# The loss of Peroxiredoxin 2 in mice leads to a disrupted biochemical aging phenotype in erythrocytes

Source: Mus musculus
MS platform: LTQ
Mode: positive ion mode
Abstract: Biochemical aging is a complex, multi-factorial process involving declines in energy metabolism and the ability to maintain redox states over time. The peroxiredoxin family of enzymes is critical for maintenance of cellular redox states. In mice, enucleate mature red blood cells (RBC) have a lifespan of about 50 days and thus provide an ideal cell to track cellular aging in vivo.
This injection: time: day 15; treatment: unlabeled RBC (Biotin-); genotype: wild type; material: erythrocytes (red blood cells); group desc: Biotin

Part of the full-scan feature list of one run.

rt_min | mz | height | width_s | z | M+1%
6.04 | 433.4 | 8.2e4 | 2 | - | -
6.04 | 440.1 | 7.1e4 | 6 | - | -
6.04 | 842.6 | 6.3e4 | 3 | - | -
6.04 | 528.5 | 6.2e4 | 2 | - | -
6.04 | 364.4 | 5.1e4 | 3 | - | -
6.04 | 356.3 | 5.0e4 | 11 | - | -
6.04 | 823.6 | 3.9e4 | 2 | - | -
6.04 | 702.1 | 3.9e4 | 2 | - | -
6.04 | 415.3 | 2.2e4 | 3 | - | -
6.04 | 436.2 | 1.8e4 | 3 | - | -
6.04 | 891.8 | 1.5e4 | 2 | - | -
6.04 | 277.0 | 1.3e4 | 4 | - | -
6.04 | 512.2 | 7.9e4 | 2 | 1 | 37
6.04 | 496.0 | 5.8e4 | 3 | - | -
6.04 | 723.1 | 1.7e4 | 3 | - | -
6.04 | 636.4 | 1.7e4 | 5 | - | -
6.04 | 565.3 | 1.3e4 | 3 | - | -
6.05 | 528.2 | 4.6e4 | 4 | - | -
6.05 | 467.3 | 3.2e4 | 5 | - | -
6.05 | 797.4 | 2.6e4 | 5 | - | -
6.05 | 330.3 | 2.6e4 | 1 | - | -
6.05 | 794.2 | 2.3e4 | 5 | - | -
6.05 | 250.3 | 2.0e4 | 4 | - | -
6.05 | 680.1 | 1.4e4 | 6 | - | -
6.05 | 145.1 | 1.3e4 | 6 | - | -
6.06 | 721.5 | 6.5e4 | 4 | 1 | 42
6.06 | 365.5 | 3.2e4 | 3 | - | -
6.06 | 780.7 | 3.0e4 | 2 | - | -
6.06 | 400.4 | 2.1e4 | 5 | - | -
6.06 | 671.6 | 2.1e4 | 6 | - | -
6.06 | 875.5 | 1.9e4 | 3 | - | -
6.06 | 262.1 | 1.3e4 | 3 | - | -
6.06 | 835.7 | 7.6e4 | 6 | - | -
6.06 | 133.1 | 4.9e4 | 3 | - | -
6.06 | 663.3 | 4.1e4 | 4 | - | -
6.06 | 764.6 | 3.1e4 | 3 | - | -
6.06 | 228.2 | 2.9e4 | 9 | - | -
6.06 | 337.8 | 2.4e4 | 3 | - | -
6.06 | 345.4 | 1.9e4 | 9 | - | -
6.06 | 230.2 | 1.8e4 | 4 | - | -
